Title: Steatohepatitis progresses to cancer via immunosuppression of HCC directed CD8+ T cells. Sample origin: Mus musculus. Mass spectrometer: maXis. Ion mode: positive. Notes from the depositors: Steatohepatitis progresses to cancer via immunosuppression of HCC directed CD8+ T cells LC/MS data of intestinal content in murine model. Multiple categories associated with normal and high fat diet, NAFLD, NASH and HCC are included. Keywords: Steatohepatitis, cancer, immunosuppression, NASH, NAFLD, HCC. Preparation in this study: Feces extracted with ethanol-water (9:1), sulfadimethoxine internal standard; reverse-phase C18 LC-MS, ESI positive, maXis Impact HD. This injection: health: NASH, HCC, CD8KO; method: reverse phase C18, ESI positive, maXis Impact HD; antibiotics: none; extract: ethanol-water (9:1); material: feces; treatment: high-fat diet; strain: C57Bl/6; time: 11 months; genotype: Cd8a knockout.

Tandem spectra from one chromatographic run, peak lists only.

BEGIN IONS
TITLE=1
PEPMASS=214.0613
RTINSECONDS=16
96.929 4
126.022 4
214.063 100
END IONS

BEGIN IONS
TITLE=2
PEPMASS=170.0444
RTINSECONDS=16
112.898 2
116.083 4
130.086 3
131.885 3
151.050 4
152.032 41
152.074 2
153.015 3
153.036 6
160.050 3
170.042 100
END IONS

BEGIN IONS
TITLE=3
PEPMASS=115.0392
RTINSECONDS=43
87.044 18
115.039 100
END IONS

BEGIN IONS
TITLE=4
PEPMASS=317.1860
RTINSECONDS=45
133.065 57
143.121 100
157.131 47
166.089 52
171.114 60
183.114 56
189.126 76
200.137 72
201.062 46
201.128 98
228.112 46
250.115 44
297.115 58
315.189 62
END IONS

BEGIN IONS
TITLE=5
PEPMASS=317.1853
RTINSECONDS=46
86.097 52
147.078 94
148.065 54
154.087 51
171.116 51
173.126 81
174.989 52
200.150 54
217.086 56
224.044 51
229.107 52
232.096 51
297.122 100
315.193 83
END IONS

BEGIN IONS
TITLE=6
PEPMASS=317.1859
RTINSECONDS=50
86.097 74
113.895 30
129.105 37
130.090 40
166.089 37
173.090 31
173.134 56
187.072 40
187.113 46
201.087 44
201.124 100
215.141 57
240.060 32
304.884 32
END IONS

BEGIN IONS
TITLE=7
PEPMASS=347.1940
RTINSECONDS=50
86.096 9
120.080 16
147.080 11
166.088 100
167.092 13
187.110 11
201.126 16
228.136 14
230.118 9
242.150 8
243.137 9
329.181 14
345.226 31
347.190 20
END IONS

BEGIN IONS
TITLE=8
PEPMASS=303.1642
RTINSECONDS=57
86.097 24
110.073 73
118.084 30
173.129 26
185.132 26
186.086 24
187.075 50
187.143 26
203.110 29
215.100 27
235.052 29
257.247 33
285.163 28
285.282 100
END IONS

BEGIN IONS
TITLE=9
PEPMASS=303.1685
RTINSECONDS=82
157.136 24
175.111 29
185.091 42
187.075 27
187.151 26
200.142 27
215.139 26
275.264 33
285.279 100
286.134 29
286.179 25
293.190 35
301.199 26
303.171 54
END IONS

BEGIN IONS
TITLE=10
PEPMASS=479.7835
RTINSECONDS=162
86.096 43
120.081 17
129.104 12
136.076 13
185.167 58
187.072 11
213.163 50
215.143 9
229.121 9
300.162 13
333.213 9
447.261 10
477.308 12
479.784 100
END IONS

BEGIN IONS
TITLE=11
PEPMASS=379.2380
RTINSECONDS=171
86.096 100
104.053 44
120.081 27
136.077 17
143.118 17
147.116 29
175.115 18
205.099 16
217.110 22
217.141 96
244.168 51
245.134 45
377.188 74
379.238 87
END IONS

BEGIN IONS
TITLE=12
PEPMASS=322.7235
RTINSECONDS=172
86.096 98
99.080 15
120.082 38
121.100 18
126.092 36
129.106 18
130.090 29
143.118 100
147.113 29
171.114 44
187.149 28
215.144 17
260.202 28
321.219 19
END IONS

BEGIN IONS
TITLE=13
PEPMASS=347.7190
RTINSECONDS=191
86.097 100
110.072 41
111.075 14
132.102 71
133.102 11
176.116 14
178.134 37
203.143 19
204.137 8
216.113 9
223.160 28
233.142 12
251.151 48
302.163 11
END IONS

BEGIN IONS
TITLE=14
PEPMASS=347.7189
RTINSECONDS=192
86.096 83
87.101 20
110.072 39
120.080 17
132.104 100
146.122 16
178.134 27
184.097 14
203.140 21
223.159 59
233.150 29
251.152 50
282.168 17
302.165 29
END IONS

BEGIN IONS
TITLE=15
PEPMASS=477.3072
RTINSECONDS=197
86.097 68
120.083 10
155.085 20
199.184 64
215.141 9
227.178 100
263.143 8
284.126 39
340.262 25
364.225 22
364.725 11
369.213 9
397.208 9
477.308 73
END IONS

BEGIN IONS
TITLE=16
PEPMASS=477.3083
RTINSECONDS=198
86.097 45
155.085 10
199.183 53
200.187 8
227.178 100
228.182 11
284.128 23
307.681 10
340.262 40
341.262 8
364.225 24
364.725 7
397.210 10
477.308 88
END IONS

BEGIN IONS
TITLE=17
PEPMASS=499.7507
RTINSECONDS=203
86.096 31
120.082 45
136.077 53
147.115 15
171.112 15
173.135 17
201.125 80
229.121 38
229.157 100
328.221 16
466.263 17
490.739 24
498.234 23
499.750 18
END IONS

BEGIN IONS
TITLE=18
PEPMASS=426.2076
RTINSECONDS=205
86.097 14
116.072 5
120.082 9
180.073 5
180.104 100
181.108 9
305.189 53
306.189 10
353.249 8
371.264 15
389.273 11
424.191 15
424.265 7
426.212 9
END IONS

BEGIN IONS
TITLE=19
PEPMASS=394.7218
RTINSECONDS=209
86.094 9
116.072 9
120.083 13
130.068 5
158.062 6
209.112 8
213.125 64
214.130 7
227.120 100
233.168 10
255.116 47
261.163 6
283.110 28
307.675 5
END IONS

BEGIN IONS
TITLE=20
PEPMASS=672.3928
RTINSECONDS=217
86.096 17
157.136 10
171.117 13
185.131 18
187.075 17
244.095 18
329.183 10
333.182 14
357.178 18
428.215 15
669.328 11
669.369 12
670.373 11
672.392 100
END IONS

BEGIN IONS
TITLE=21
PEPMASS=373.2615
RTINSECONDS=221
86.096 13
123.083 8
144.083 65
156.089 7
157.104 11
161.110 17
213.161 21
253.200 8
274.195 44
353.215 9
353.247 26
354.248 8
371.259 68
373.263 100
END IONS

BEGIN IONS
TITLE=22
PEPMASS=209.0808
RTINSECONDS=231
97.103 6
125.088 6
131.079 11
143.122 10
148.060 8
163.112 14
164.145 11
187.141 14
191.118 8
192.108 9
201.114 4
209.083 100
END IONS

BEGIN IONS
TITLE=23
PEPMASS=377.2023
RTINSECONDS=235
135.117 26
151.112 32
161.133 42
173.088 34
179.146 32
185.135 22
191.101 29
209.128 32
245.139 24
259.201 30
277.216 100
295.229 77
296.230 25
363.169 28
END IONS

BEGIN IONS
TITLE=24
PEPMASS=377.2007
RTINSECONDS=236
99.081 38
132.102 21
135.120 21
151.113 36
179.145 27
191.091 24
209.120 20
277.217 100
278.220 32
279.171 21
293.222 22
295.229 58
296.233 26
363.173 24
END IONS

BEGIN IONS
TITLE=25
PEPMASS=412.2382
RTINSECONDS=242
81.069 24
116.071 56
136.078 62
189.115 38
213.124 16
268.138 15
277.217 52
279.235 100
280.237 22
295.163 15
295.227 50
296.122 15
410.222 15
412.237 18
END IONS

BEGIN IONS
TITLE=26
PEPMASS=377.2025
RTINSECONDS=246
95.087 25
113.060 33
120.081 25
151.114 37
161.135 34
163.114 51
179.141 27
209.117 85
227.132 74
277.216 100
295.230 54
357.193 27
361.241 30
377.205 29
END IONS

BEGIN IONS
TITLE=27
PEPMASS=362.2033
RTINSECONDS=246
95.049 15
97.064 15
133.035 18
147.085 12
193.125 13
216.105 21
222.150 19
240.158 15
268.192 67
288.166 19
316.204 18
327.234 20
360.222 12
362.204 100
END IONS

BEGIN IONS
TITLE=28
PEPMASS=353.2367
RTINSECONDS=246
93.068 24
101.060 18
111.045 24
129.055 20
133.103 21
158.108 16
181.087 18
211.147 32
233.151 16
273.208 14
317.213 49
335.230 54
351.208 19
353.238 100
END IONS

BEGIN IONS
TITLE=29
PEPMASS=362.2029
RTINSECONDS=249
119.084 16
121.066 12
147.114 20
161.134 13
162.026 12
194.155 12
240.161 13
268.189 19
289.180 15
316.199 33
325.197 18
345.241 24
357.091 14
362.200 100
END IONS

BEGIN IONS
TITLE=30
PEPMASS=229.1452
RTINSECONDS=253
81.069 14
95.089 9
95.887 10
96.048 9
146.968 8
147.119 18
151.078 10
156.059 10
160.024 10
165.131 14
166.157 11
175.113 13
193.129 15
229.144 100
END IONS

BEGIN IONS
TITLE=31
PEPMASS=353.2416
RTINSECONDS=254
95.088 63
107.089 47
145.101 50
159.117 46
165.098 47
167.110 57
185.103 58
189.129 64
227.150 56
269.205 52
291.198 66
335.236 100
351.182 54
351.215 81
END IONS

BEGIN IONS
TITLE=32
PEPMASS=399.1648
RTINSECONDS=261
149.101 8
197.137 8
281.103 8
295.124 8
315.129 9
345.244 12
380.259 9
381.193 9
382.157 8
397.170 9
397.225 20
397.259 14
397.312 8
399.165 100
END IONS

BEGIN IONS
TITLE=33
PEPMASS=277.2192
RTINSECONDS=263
93.071 34
110.075 17
123.081 30
123.123 14
128.069 16
133.101 19
135.116 17
163.116 20
167.026 18
218.114 17
223.120 18
249.217 14
269.153 22
277.222 100
END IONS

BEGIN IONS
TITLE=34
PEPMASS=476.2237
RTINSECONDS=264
116.072 16
117.038 75
119.037 10
186.096 41
187.106 8
213.125 19
214.091 100
215.098 16
263.135 9
306.160 7
333.160 8
361.160 60
456.271 8
474.342 12
END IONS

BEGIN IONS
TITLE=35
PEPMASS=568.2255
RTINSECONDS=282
393.212 25
411.222 69
412.226 19
429.232 50
430.237 13
447.245 28
448.247 11
509.190 10
527.198 71
528.205 24
545.210 100
546.214 34
547.214 20
566.379 24
END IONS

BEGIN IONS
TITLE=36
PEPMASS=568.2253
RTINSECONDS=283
393.211 26
411.223 47
412.225 14
429.233 28
447.243 21
448.249 8
495.333 9
509.192 10
527.201 53
528.208 18
545.211 100
546.209 26
547.218 9
566.377 24
END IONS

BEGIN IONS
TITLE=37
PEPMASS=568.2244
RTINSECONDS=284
393.212 10
411.224 41
412.226 11
429.234 24
430.235 11
447.243 14
495.328 10
509.186 12
527.201 63
528.202 19
529.201 7
545.210 100
546.214 28
566.380 22
END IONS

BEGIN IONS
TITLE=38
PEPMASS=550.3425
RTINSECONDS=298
128.064 22
355.269 19
381.316 66
382.318 41
399.331 100
417.336 53
436.352 24
452.377 35
535.266 21
547.315 33
547.387 62
548.299 21
548.382 47
550.340 33
END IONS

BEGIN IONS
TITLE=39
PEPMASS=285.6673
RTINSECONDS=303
159.120 18
178.100 17
191.114 17
203.063 17
206.113 28
215.123 85
224.128 100
233.132 76
237.079 15
242.141 95
251.143 54
260.151 30
272.156 76
274.158 28
END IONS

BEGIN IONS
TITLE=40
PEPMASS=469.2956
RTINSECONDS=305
355.264 65
356.270 31
401.256 30
410.261 55
411.224 32
419.265 63
419.769 34
429.232 65
437.277 65
446.284 36
447.244 100
457.790 60
458.290 33
465.259 94
END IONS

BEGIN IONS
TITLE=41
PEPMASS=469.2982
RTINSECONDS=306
355.266 68
373.279 28
410.261 55
410.763 40
411.224 23
419.267 40
428.271 24
429.236 49
437.273 41
437.773 19
446.273 26
447.243 88
448.251 24
465.253 100
END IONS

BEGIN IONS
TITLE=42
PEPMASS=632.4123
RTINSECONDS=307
195.145 19
355.265 88
356.267 49
373.275 59
374.278 25
411.221 20
427.221 30
429.229 34
445.224 32
447.239 39
463.240 19
465.249 50
481.250 28
632.418 100
END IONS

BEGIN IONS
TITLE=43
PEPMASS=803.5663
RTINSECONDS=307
279.233 20
323.242 11
341.250 100
342.255 29
355.268 62
356.269 22
359.262 73
360.266 18
361.246 11
373.275 72
374.278 40
377.272 18
391.288 30
392.295 13
END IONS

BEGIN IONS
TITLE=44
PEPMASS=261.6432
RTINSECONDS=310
136.046 21
169.097 15
184.099 16
187.037 15
205.113 22
207.056 19
214.109 23
222.109 16
223.119 62
223.819 19
232.127 59
241.129 94
249.126 18
250.133 100
END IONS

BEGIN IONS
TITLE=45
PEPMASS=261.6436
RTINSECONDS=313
101.059 16
170.067 19
175.090 11
185.100 11
197.193 13
214.116 29
215.122 11
223.117 99
224.128 32
231.123 11
232.126 57
233.136 15
241.131 100
247.069 12
END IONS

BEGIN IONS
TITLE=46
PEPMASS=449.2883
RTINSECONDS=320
159.115 29
301.220 29
322.151 28
355.267 27
392.251 30
410.265 46
412.269 30
414.301 72
419.269 33
428.269 55
429.242 38
437.770 32
446.271 32
447.268 100
END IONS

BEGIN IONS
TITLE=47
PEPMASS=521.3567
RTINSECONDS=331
129.064 23
147.078 37
183.118 26
195.137 26
339.269 31
351.186 26
485.339 38
486.347 26
495.188 31
503.349 40
506.331 23
519.324 49
519.383 23
521.358 100
END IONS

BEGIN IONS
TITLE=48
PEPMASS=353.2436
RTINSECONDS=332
109.066 21
133.103 29
135.120 17
147.118 15
157.106 15
165.093 30
273.194 16
301.215 14
319.191 35
319.236 23
335.239 26
337.251 22
351.212 31
353.247 100
END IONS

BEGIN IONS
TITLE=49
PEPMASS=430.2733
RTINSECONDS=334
121.103 21
133.102 22
161.135 20
213.164 25
273.184 27
355.262 41
356.273 46
374.274 42
375.279 40
389.272 27
394.237 24
428.273 41
428.327 30
430.269 100
END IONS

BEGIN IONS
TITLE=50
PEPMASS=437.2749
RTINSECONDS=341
123.080 20
133.104 20
139.053 25
147.119 32
195.141 20
196.122 23
199.150 21
224.118 20
355.266 100
356.273 37
400.235 39
407.181 20
435.262 36
435.291 53
END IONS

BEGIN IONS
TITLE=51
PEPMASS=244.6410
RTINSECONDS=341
107.087 7
135.062 5
161.075 14
170.089 6
176.085 5
177.090 6
190.096 9
206.116 13
215.123 12
224.128 75
233.131 100
234.135 14
242.057 5
242.137 93
END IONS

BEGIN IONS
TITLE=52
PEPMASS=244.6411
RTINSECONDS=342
81.070 8
147.118 7
157.102 10
169.075 8
183.090 12
185.134 7
203.105 10
215.125 14
219.068 9
224.127 86
233.132 100
242.104 7
242.138 91
243.139 11
END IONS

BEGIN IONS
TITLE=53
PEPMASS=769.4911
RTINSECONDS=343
199.151 4
213.165 5
227.183 4
245.159 4
259.171 3
279.235 29
280.241 5
355.265 100
356.268 26
373.276 71
374.280 18
375.280 3
391.288 8
769.490 4
END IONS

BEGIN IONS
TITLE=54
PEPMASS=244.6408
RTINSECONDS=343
107.086 8
119.086 5
169.074 5
171.090 5
182.092 5
183.089 6
196.098 7
197.118 7
203.103 5
206.121 14
215.125 9
224.128 36
233.134 44
242.139 100
END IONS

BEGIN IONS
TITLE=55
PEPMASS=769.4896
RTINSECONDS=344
145.104 4
161.135 5
185.134 4
241.194 4
279.234 17
337.253 5
355.265 100
356.268 21
357.280 6
358.292 4
373.275 54
374.281 16
391.289 8
392.292 4
END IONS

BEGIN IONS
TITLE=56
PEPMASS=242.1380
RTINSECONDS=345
109.101 11
129.072 12
170.078 20
171.086 10
178.162 14
187.157 9
196.086 9
198.096 9
202.071 11
215.124 12
224.126 12
225.194 11
233.132 29
242.138 100
END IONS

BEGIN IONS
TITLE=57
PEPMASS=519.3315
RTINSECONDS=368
353.246 34
371.261 45
389.268 72
413.234 40
431.237 31
449.244 36
467.267 37
495.223 40
495.268 76
496.258 37
503.339 38
517.314 100
517.348 59
519.328 67
END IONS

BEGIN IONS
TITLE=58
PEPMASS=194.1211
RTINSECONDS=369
95.054 24
125.967 10
133.086 8
133.105 12
135.045 44
147.115 14
149.098 10
177.091 11
194.121 100
END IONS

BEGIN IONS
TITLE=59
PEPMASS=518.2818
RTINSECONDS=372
132.105 20
395.232 17
413.240 54
414.241 20
431.247 54
432.247 18
449.263 43
450.267 15
467.269 52
495.262 100
496.266 25
513.274 15
515.340 21
516.311 11
END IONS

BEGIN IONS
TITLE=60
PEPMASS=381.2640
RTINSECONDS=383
84.082 8
129.069 7
135.125 10
159.103 12
173.113 9
257.156 9
266.161 9
319.225 16
335.269 9
360.206 8
363.238 7
379.254 20
379.327 7
381.262 100
END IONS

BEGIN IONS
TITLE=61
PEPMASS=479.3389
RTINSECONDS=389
81.067 78
109.104 61
119.087 54
149.132 57
189.128 46
221.159 45
279.233 43
461.327 55
462.328 42
463.342 47
464.243 46
476.312 51
477.301 100
477.342 59
END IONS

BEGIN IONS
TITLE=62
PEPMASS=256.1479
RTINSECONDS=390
131.088 17
133.082 14
171.124 13
174.097 13
189.050 14
197.105 13
214.123 16
224.129 63
233.134 100
234.139 14
237.116 14
239.153 20
241.130 13
245.158 14
END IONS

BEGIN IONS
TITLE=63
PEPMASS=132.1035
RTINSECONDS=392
86.097 100
87.102 18
91.021 6
116.072 3
132.105 95
END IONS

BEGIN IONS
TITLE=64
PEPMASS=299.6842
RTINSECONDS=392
215.123 27
223.135 17
224.126 43
229.137 15
233.085 15
233.134 26
238.146 78
247.150 92
256.154 100
257.153 20
265.161 53
268.165 31
274.159 18
286.172 18
END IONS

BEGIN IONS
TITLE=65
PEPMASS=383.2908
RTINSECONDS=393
107.084 34
119.084 42
129.089 34
147.118 100
159.120 69
213.155 30
221.155 32
235.169 36
252.195 35
263.158 44
293.206 35
337.250 49
365.271 41
381.248 36
END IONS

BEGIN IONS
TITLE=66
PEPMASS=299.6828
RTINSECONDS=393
81.071 17
99.951 14
147.117 16
159.951 14
215.119 21
224.127 17
229.138 36
233.131 17
238.148 39
247.148 40
256.155 78
265.159 100
268.167 18
274.166 15
END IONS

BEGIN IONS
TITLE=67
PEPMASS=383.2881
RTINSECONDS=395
109.103 6
130.088 6
133.102 6
147.114 6
163.153 5
235.170 4
275.209 5
329.254 8
337.256 7
347.260 10
365.268 5
367.252 5
367.330 5
383.286 100
END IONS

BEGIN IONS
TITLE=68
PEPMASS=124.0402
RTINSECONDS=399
84.956 2
124.042 100
END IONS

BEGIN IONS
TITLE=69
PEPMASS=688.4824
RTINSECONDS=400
103.076 26
131.049 13
131.073 64
132.073 12
248.168 9
277.213 14
278.226 12
305.199 9
318.298 22
338.256 10
563.938 9
671.468 12
685.445 12
688.484 100
END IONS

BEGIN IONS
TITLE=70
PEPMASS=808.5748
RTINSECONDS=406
357.281 19
358.284 8
413.267 19
414.270 6
415.283 100
416.286 22
431.248 4
433.294 15
449.260 6
608.421 13
608.921 15
609.421 7
805.537 4
808.576 11
END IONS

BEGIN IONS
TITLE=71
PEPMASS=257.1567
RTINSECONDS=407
107.086 15
144.067 11
170.083 17
177.089 12
197.106 14
216.131 25
224.128 14
225.136 100
229.076 13
233.132 17
234.140 37
237.143 17
246.151 52
255.158 17
END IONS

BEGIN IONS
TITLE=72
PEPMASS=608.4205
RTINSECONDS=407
357.280 100
358.285 25
395.229 14
413.237 38
414.244 10
431.250 37
432.255 12
447.244 13
449.256 45
450.258 20
467.267 17
468.273 10
599.414 12
608.422 98
END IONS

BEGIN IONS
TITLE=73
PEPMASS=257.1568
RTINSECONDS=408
95.087 19
107.087 20
109.102 22
143.061 17
169.092 12
170.081 40
204.117 12
216.134 27
225.136 100
226.139 19
234.142 69
237.139 18
246.150 33
257.153 12
END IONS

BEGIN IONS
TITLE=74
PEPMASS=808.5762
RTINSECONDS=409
357.281 19
358.284 8
413.268 14
414.272 4
415.284 100
416.288 24
417.289 4
431.248 4
433.294 16
449.259 5
608.422 12
608.926 11
609.423 6
808.580 7
END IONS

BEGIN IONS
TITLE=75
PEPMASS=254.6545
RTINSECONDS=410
93.070 9
95.090 18
109.099 10
151.077 17
158.813 10
183.086 11
191.099 12
197.093 8
207.066 8
216.131 12
223.112 9
225.133 100
234.143 58
243.145 18
END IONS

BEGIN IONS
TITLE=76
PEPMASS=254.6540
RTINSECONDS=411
109.101 20
142.067 15
168.214 20
170.084 15
181.125 18
196.110 15
216.130 28
224.133 21
225.134 100
233.134 20
234.136 42
239.152 24
243.143 40
246.148 23
END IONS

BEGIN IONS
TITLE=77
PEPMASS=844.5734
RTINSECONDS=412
311.261 38
312.267 7
357.280 7
391.224 4
415.325 3
417.300 4
434.270 6
449.287 7
452.278 100
453.284 25
454.283 3
454.335 4
454.354 4
455.352 3
END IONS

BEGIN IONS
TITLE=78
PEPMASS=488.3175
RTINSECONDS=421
141.093 6
156.979 5
169.100 4
181.106 5
184.076 5
269.192 4
317.253 5
381.234 5
433.292 7
434.304 5
452.324 7
486.283 6
486.366 7
488.317 100
END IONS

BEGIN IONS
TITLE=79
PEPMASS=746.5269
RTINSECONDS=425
117.095 14
119.087 12
131.071 49
136.079 14
175.133 10
297.106 9
361.284 9
679.468 14
729.492 12
743.559 11
743.883 10
744.145 10
744.520 10
746.526 100
END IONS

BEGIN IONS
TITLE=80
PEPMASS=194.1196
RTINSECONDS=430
135.045 21
163.127 5
179.131 3
194.122 100
END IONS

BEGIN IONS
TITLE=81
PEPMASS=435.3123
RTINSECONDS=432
184.069 46
213.169 50
239.166 76
264.273 84
299.248 51
321.205 52
381.287 60
383.295 95
401.306 91
417.297 81
418.306 76
433.257 60
433.284 73
435.311 100
END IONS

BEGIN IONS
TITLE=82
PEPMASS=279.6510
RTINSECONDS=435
86.102 28
104.110 50
112.996 17
136.935 22
154.946 28
184.074 100
198.970 21
216.984 33
223.919 26
241.115 20
258.136 17
259.119 22
270.119 26
271.146 17
END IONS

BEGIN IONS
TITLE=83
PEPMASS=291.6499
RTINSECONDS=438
104.106 100
109.105 46
131.001 30
148.039 28
149.098 37
176.156 31
184.076 45
218.009 35
228.982 32
240.109 52
247.146 28
248.024 29
273.139 36
283.141 56
END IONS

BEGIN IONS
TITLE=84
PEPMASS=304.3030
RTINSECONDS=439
91.055 16
104.109 8
121.104 4
152.151 4
175.034 4
184.073 6
210.969 5
211.210 8
212.237 12
231.769 5
254.294 5
295.125 4
302.314 5
304.303 100
END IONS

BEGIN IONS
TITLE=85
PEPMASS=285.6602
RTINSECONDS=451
95.085 20
104.106 55
131.004 35
154.945 22
166.062 27
167.047 24
184.076 47
198.971 31
210.971 29
228.982 28
257.255 27
268.156 21
277.159 100
281.177 24
END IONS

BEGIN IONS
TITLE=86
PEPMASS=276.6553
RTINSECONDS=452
93.069 94
95.088 50
96.089 71
104.109 58
112.996 100
136.934 90
158.039 62
165.159 46
169.050 48
213.957 48
256.007 94
261.182 42
261.224 54
273.980 44
END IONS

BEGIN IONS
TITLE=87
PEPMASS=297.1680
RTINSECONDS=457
104.105 64
131.003 76
133.000 52
135.116 76
148.094 58
158.041 100
183.105 58
237.126 58
256.005 96
276.164 72
277.159 86
278.157 58
285.100 50
290.078 50
END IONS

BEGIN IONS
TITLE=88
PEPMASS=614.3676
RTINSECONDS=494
122.061 11
140.072 14
158.082 25
176.095 21
220.040 10
319.227 6
341.308 88
342.309 15
542.328 12
560.335 35
561.336 8
578.356 9
596.364 9
614.367 100
END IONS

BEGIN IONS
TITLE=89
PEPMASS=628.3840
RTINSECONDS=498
122.061 29
134.064 12
140.072 10
152.073 16
188.094 54
206.103 11
220.038 25
544.344 89
545.344 23
546.346 11
592.361 34
593.372 14
610.369 24
628.385 100
END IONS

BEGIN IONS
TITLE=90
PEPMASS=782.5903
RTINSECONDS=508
184.079 7
216.065 3
310.308 8
341.306 41
342.312 9
343.317 2
421.269 3
464.315 9
479.333 2
482.325 100
483.327 27
484.328 4
486.336 2
487.311 2
END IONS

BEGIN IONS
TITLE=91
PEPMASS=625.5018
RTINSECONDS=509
122.062 6
322.232 6
322.732 4
323.258 100
324.265 20
325.238 71
326.241 12
472.869 3
473.359 3
473.853 4
544.341 8
622.364 3
622.403 4
623.426 6
END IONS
